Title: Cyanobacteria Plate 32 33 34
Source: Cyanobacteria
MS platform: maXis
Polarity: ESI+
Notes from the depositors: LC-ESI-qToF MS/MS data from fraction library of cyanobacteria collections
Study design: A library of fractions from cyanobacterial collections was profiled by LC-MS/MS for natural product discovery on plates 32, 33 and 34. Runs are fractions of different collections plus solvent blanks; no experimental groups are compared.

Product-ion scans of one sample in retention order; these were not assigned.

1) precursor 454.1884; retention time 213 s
strong (>30%): 168.0473
medium (5-30%): 138.0361 140.0518 153.0612 166.0314 166.0680 167.0411 169.0538 170.0420 170.0604 178.0671 180.0479 184.0414 198.0578 220.0857 236.0724 438.1477 454.1884

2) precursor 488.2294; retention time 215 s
strong (>30%): 168.0471 169.0533 226.0897
medium (5-30%): 152.0534 154.0667 180.0467 180.0810 182.0628 194.1006 198.0559 208.0784 209.0792 220.0781 227.0907 238.0923 243.0884 344.1157 488.2305

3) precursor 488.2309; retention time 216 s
strong (>30%): 168.0469 169.0541 180.0470 208.0781 226.0895 344.1133 488.2290
medium (5-30%): 152.0534 153.0587 166.0687 180.0832 182.0629 194.0992 198.0585 210.0937 222.0972 238.0864 440.2088

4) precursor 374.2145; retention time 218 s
strong (>30%): 374.2137
medium (5-30%): 105.0714 113.0388 130.0723 140.0504 145.0666 150.0355 151.0475 166.0753 171.1132 178.0689 178.1322 195.0891 204.0809 356.2037 357.1978 358.2197 359.2293

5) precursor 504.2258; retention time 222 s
strong (>30%): 168.0479
medium (5-30%): 152.0546 153.0244 169.0531 196.0770 210.0936 242.0827 288.0882 360.1119 361.1158 504.2229
weak (<5%): 170.0436 208.0797 214.0488

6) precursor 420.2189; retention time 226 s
strong (>30%): 152.0527 194.0622 208.0775 250.0892 402.1710 404.1884 420.2199
medium (5-30%): 153.0602 168.0462 178.0686 182.0627 204.0831 220.0784 232.0799 238.0899 354.1521 386.1758 405.1914

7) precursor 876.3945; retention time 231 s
strong (>30%): 437.1928 438.1975
medium (5-30%): 439.1960 458.2017 460.1749 462.1907
weak (<5%): 168.0490 463.1996

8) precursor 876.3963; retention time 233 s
strong (>30%): 437.1922 438.1979
medium (5-30%): 165.0548 168.0457 190.0280 191.0352 278.0867 428.1779 437.2574 439.1977 442.1819 453.1646 454.1667 460.1851 462.1918 463.1963 464.1936
weak (<5%): 193.0841

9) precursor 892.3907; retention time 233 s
strong (>30%): 437.1924 438.1967 478.1866
medium (5-30%): 190.0280 191.0345 439.1974 455.1879 456.1990 479.1929
weak (<5%): 440.1962 450.2327 453.1669 480.1888

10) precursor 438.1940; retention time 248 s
strong (>30%): 166.0327 168.0469 169.0543 178.0677 184.0420
medium (5-30%): 107.0471 138.0372 152.0521 161.0948 179.0743 182.0613 192.0811 210.0585 222.0904 236.0772 238.0861 264.0692 438.1974

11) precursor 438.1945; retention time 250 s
strong (>30%): 168.0474 184.0424 438.1955
medium (5-30%): 126.0008 152.0514 153.0233 161.0948 166.0327 169.0529 178.0683 179.0717 192.0829 208.0775 210.0583 218.0617 222.0588 236.0710 264.0673

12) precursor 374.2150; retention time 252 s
strong (>30%): 374.2148
medium (5-30%): 107.0479 117.0677 137.0406 159.0817 161.0948
weak (<5%): 108.0532 127.0210 133.0649 147.0802 152.0527 155.0866 166.0692 171.1201 178.0717 180.0809 241.1560 342.1860

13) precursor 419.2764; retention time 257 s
strong (>30%): 166.0320 184.0423 218.0618 236.0743
medium (5-30%): 107.0485 111.0275 138.0363 152.0513 153.0578 168.0461 184.0728 190.0681 194.0623 196.0437 208.0779 220.0775 238.0892 402.1714

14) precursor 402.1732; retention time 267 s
strong (>30%): 138.0367 153.0603 161.0966 166.0672 280.1387 296.1305
medium (5-30%): 107.0482 140.0518 152.0526 167.0742 168.0645 180.0836 262.1242 281.1362 306.1539 341.2101 384.1559 392.2224

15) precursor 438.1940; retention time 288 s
strong (>30%): 184.0430 218.0638 236.0740
medium (5-30%): 138.0386 166.0315 168.0463 180.0844 184.0735 185.0460 190.0666 196.0431 208.0774 219.0644 220.0583 237.0768 308.0970
weak (<5%): 152.0524 174.0357

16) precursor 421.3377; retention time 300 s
strong (>30%): 182.0638
medium (5-30%): 99.0251 152.0531 153.0596 154.0669 166.0681 178.0678 276.1043 294.1157

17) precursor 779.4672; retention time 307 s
strong (>30%): 401.2305
medium (5-30%): 241.1563 341.2080 383.2162 399.2155 402.2307 403.2411
weak (<5%): 309.1816 310.1818 323.1977

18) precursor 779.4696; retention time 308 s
strong (>30%): 401.2301
medium (5-30%): 163.1093 309.1815 341.2086 383.2195 384.2256 399.2132 400.2247 402.2325
weak (<5%): 224.1094 367.1871 373.2011 385.2253 412.1823

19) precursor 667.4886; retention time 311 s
strong (>30%): 345.2407 346.2419
medium (5-30%): 106.0384 245.1860 299.1957 327.2306 328.2363 343.2239 665.4733
weak (<5%): 313.2139 347.2519

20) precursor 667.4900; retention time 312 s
strong (>30%): 345.2396
medium (5-30%): 245.1877 269.1861 286.1893 313.2123 327.2286 328.2347 343.2236 344.2250 346.2439 347.2455 665.4750
weak (<5%): 106.0395 299.1978 329.2356

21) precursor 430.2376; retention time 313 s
strong (>30%): 430.2392
medium (5-30%): 99.0249 129.0708 152.0540 154.0756 162.0394 164.0807 166.0985 168.0468 382.1691 414.2065 428.1882
weak (<5%): 166.0732 304.1327 400.2262 411.2371 412.2076

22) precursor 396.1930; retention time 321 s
strong (>30%): 394.1962 396.1924
medium (5-30%): 91.0539 133.0853 140.0520 148.1096 152.0484 166.0696 180.0827 181.0908 296.2949 358.2133 367.1847
weak (<5%): 119.0241 129.0654 131.0866 139.0553 153.0565

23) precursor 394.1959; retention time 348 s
strong (>30%): 394.1965
medium (5-30%): 97.0101 137.0371 140.0516 148.1116 152.0533 165.0702 166.0698 196.1111 358.2148 362.1760 391.2111 392.2145
weak (<5%): 131.0901 168.0644 172.1229 181.0949 342.1818

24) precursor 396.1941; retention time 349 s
strong (>30%): 394.1966 396.1945
medium (5-30%): 113.0944 130.0777 134.0963 138.0371 140.0517 147.1151 152.0496 153.0597 155.0829 159.1203 166.0681 181.0921 224.1071 296.2940
weak (<5%): 173.1319 180.0856

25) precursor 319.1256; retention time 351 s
strong (>30%): 188.0524
medium (5-30%): 144.0803 154.0638 162.9740 173.0276 186.0385 189.0543 190.0475 190.0717 213.0459 228.0685 229.0684 234.1272 319.1248
weak (<5%): 240.9913 317.2057

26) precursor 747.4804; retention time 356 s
strong (>30%): 385.2352 386.2379
medium (5-30%): 325.2147
weak (<5%): 159.1163 326.2162 446.2024

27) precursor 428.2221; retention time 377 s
strong (>30%): 428.2239
medium (5-30%): 166.0674 222.0905
weak (<5%): 140.0298 152.0525 154.0743 167.0738 168.0460 170.0465 188.0384 220.0742 340.1819 380.1667

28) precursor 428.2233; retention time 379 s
strong (>30%): 428.2239
medium (5-30%): 168.0480
weak (<5%): 105.0729 124.0171 149.0579 153.0581 166.0687 169.0533 170.0753 179.0688 184.0477 192.0860 245.1491 324.3209 353.2258 380.1643 426.2326

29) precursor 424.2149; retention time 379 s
strong (>30%): 168.0474 182.0638 222.0943
medium (5-30%): 123.0233 140.0529 152.0536 153.0593 166.0677 169.0532 178.0674 192.0825 195.0724 224.1109 294.1186 296.1312 326.1051 328.1051 424.2126

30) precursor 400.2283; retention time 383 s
strong (>30%): 400.2284
medium (5-30%): 166.0666 296.2908
weak (<5%): 152.0558 153.0594 168.0502 192.0796 194.0634 224.1083 276.1022 276.1420 278.1239 280.1345 281.1857 296.1312 297.2942 398.1645 398.2210

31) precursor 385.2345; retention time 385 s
strong (>30%): 97.0130 105.0681 119.0884 123.0288 152.0506 153.0594 159.1165 166.0660 178.0687 181.0898 224.1112 280.1351 325.2142 330.2394 344.1989 356.2422 376.2340 385.2327

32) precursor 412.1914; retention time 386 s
strong (>30%): 166.0692 412.1901
medium (5-30%): 97.0092 139.0412 140.0540 152.0496 153.0576 168.0484 169.0552 178.0659 180.0830 192.0821 198.0567 220.0828 224.1082 250.1168 376.2325 410.1756

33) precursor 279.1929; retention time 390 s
strong (>30%): 149.0230 279.1921
medium (5-30%): 121.0271 150.0288 181.1594 193.1562 205.0791 207.1741

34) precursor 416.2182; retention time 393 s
strong (>30%): 153.0592 166.0679 168.0477 169.0556 224.1112
medium (5-30%): 152.0520 154.0666 180.0464 180.0845 198.0569 225.1169 250.1256 294.1114 296.1331 304.1374 310.1110 408.2199 416.2167

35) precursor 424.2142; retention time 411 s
strong (>30%): 168.0474 326.1019
medium (5-30%): 152.0537 153.0589 166.0684 169.0520 170.0446 178.0683 182.0659 194.0966 195.1024 208.0760 224.1106 225.1206 296.1281 297.1375 310.1108 374.2095

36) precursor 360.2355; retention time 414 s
strong (>30%): 360.2365
medium (5-30%): 105.0690 139.0575 140.0494 148.1116 152.0534 166.0699 193.0830 328.2039
weak (<5%): 91.0514 97.0110 119.0877 131.0841 132.0858 142.0775 149.0411 157.1032 260.1443

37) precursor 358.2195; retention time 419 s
strong (>30%): 97.0100 112.0235 114.0349 140.0521 145.0983 166.0683 178.0680 181.0957 326.1907 327.1951 358.2214
medium (5-30%): 91.0659 117.0686 152.0530 153.0541 276.1841 328.2107 329.2089

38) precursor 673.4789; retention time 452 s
strong (>30%): 309.2183 369.2403
medium (5-30%): 215.1790 310.2194 370.2438
weak (<5%): 149.1360 270.2292 328.2292 331.2222 350.2430 361.2357

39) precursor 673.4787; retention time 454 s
strong (>30%): 309.2191 369.2399
medium (5-30%): 151.1157 152.0515 157.1015 168.0479 213.1667 227.1804 269.2286 310.2196 329.2051 329.2423 331.2223 370.2426 371.2476 459.2653
weak (<5%): 166.0701 182.0684

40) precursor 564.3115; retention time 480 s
strong (>30%): 564.3132
medium (5-30%): 166.0704 168.0489 234.0570 344.1302 354.1514 408.2447 409.2538 492.2499 508.2518 509.2467 510.2457
weak (<5%): 224.1133 345.1441 360.2436 385.2567 482.2693

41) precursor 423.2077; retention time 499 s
strong (>30%): 168.0475
medium (5-30%): 111.0232 126.0019 151.0427 160.1110 166.0693 169.0516 182.0610 192.0874 193.0914 216.0849 222.0949 224.1119 276.1035 294.1143 296.1275 326.0997 358.1839

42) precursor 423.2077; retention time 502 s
strong (>30%): 168.0479
medium (5-30%): 97.0110 150.0387 151.0466 153.0583 160.1114 166.0675 169.0556 170.0370 178.0696 192.0860 193.0915 208.0801 222.0934 294.1187 295.1169 327.1064 374.2108

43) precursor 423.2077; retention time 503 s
strong (>30%): 168.0469
medium (5-30%): 119.0885 125.9998 150.0356 152.0574 153.0605 178.0693 182.0635 192.0850 193.0932 194.0630 222.0932 248.1137 294.1151 295.1153 326.1111 390.2134 406.2042

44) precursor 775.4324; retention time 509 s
strong (>30%): 399.2099 400.2116
medium (5-30%): 177.0778 376.2364 401.2068
weak (<5%): 119.0828

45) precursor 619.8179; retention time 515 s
strong (>30%): 140.0526 153.0563 166.0679 168.0450 169.0539 224.1115 260.1368 296.1310 337.1009 344.1942 477.9927 540.0096

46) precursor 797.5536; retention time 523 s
strong (>30%): 797.5543
medium (5-30%): 177.0885 217.1151 229.1223 257.1498 259.1262 297.1839 313.2145 345.2030 374.2100 395.2563 411.2460 413.2659 414.2670 415.2807 513.3167 793.4534 795.5303

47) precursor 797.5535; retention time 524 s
strong (>30%): 797.5522
medium (5-30%): 157.1028 177.0887 217.1159 218.1273 229.1155 245.1507 246.1518 257.1526 259.1672 313.1776 327.1906 343.1921 345.2048 397.2313 413.2633 513.3275 795.5255

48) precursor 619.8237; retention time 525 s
strong (>30%): 152.0546 166.0676 224.1102 296.1316 342.1875 455.9934
medium (5-30%): 115.0562 153.0596 168.0486 195.1069 196.1087 250.1272 304.1328 374.2187 540.0142

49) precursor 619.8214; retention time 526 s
strong (>30%): 140.0528 153.0627 154.0719 166.0693 168.0477 224.1109 225.1104 251.1300 262.1233 296.1284 392.2177 399.2204 455.9931 477.9965 617.4308
medium (5-30%): 280.1155

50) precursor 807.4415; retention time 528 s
strong (>30%): 807.4426
medium (5-30%): 169.0528 174.0874 191.1029 202.1173 219.1001 234.0888 255.1362 287.1631 316.1830 318.1136 366.2389 367.2501 368.2032 398.2230 399.2333 464.1920 786.4640

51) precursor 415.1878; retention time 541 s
strong (>30%): 168.0476 415.1869
medium (5-30%): 116.0519 138.0366 151.0481 152.0504 153.0602 166.0668 169.0522 170.0426 172.1147 178.0666 204.0861 209.0852 224.1101 254.0955 326.1028 392.2234

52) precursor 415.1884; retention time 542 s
strong (>30%): 172.1143 415.1873
medium (5-30%): 116.0527 130.0654 153.0261 153.0574 166.0680 168.0468 169.0536 173.1199 178.0702 224.1089 250.1249
weak (<5%): 152.0512 180.0415 205.0941 205.1616 294.1172

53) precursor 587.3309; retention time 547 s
strong (>30%): 587.3300
medium (5-30%): 166.0682 168.0564 244.0756 250.1219 262.1180 352.2226 366.2353 367.2451 398.2103

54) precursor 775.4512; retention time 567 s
strong (>30%): 775.4513
medium (5-30%): 366.2406 368.2030 432.1989
weak (<5%): 148.0727 220.0777 246.0926 300.1402 322.2116 336.2308 352.2256 367.2430 369.2047 384.1977 400.2243 433.2029 434.2015 755.4596

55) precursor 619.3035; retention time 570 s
strong (>30%): 366.2377 415.2104 619.2981
medium (5-30%): 166.0673 168.0448 174.0914 180.0842 224.1102 266.0653 336.2293 351.9534 398.2098 413.9712 417.2334 432.1913 540.0099 558.0112 616.4430

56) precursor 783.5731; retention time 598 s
strong (>30%): 393.2981 413.2670
medium (5-30%): 301.1406 394.3008 414.2687

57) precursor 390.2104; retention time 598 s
strong (>30%): 149.0238
medium (5-30%): 150.0272 167.0332

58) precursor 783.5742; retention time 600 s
strong (>30%): 393.2977 413.2658
medium (5-30%): 394.3012 414.2687
weak (<5%): 301.1411

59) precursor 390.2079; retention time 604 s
strong (>30%): 149.0228
medium (5-30%): 138.0351 150.0261 153.0607 166.0653 167.0336 180.0835 184.8891 224.1042

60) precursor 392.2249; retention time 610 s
strong (>30%): 149.0230
medium (5-30%): 150.0262 166.0687 167.0351 168.0309 224.1091 250.1187 360.1942 375.2258 390.2076 390.2583 392.2243
weak (<5%): 147.0793

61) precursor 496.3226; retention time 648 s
strong (>30%): 496.3224
medium (5-30%): 107.0871 143.0841 147.1163 159.1171 169.1057 172.0972 173.1307 175.1472 186.1134 201.1641 211.1516 215.1779 254.0979 268.1162 330.8134 363.7901 471.7950

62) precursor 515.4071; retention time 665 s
strong (>30%): 193.1204 237.1088 515.4061
medium (5-30%): 194.1239 238.1138 318.7946
weak (<5%): 282.1317 336.7970

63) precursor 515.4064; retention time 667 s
strong (>30%): 193.1192 237.1093 515.4069
medium (5-30%): 194.1231 238.1127 453.7897
weak (<5%): 282.1344 318.7868 381.7955

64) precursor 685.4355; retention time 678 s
strong (>30%): 685.4344
weak (<5%): 441.2108
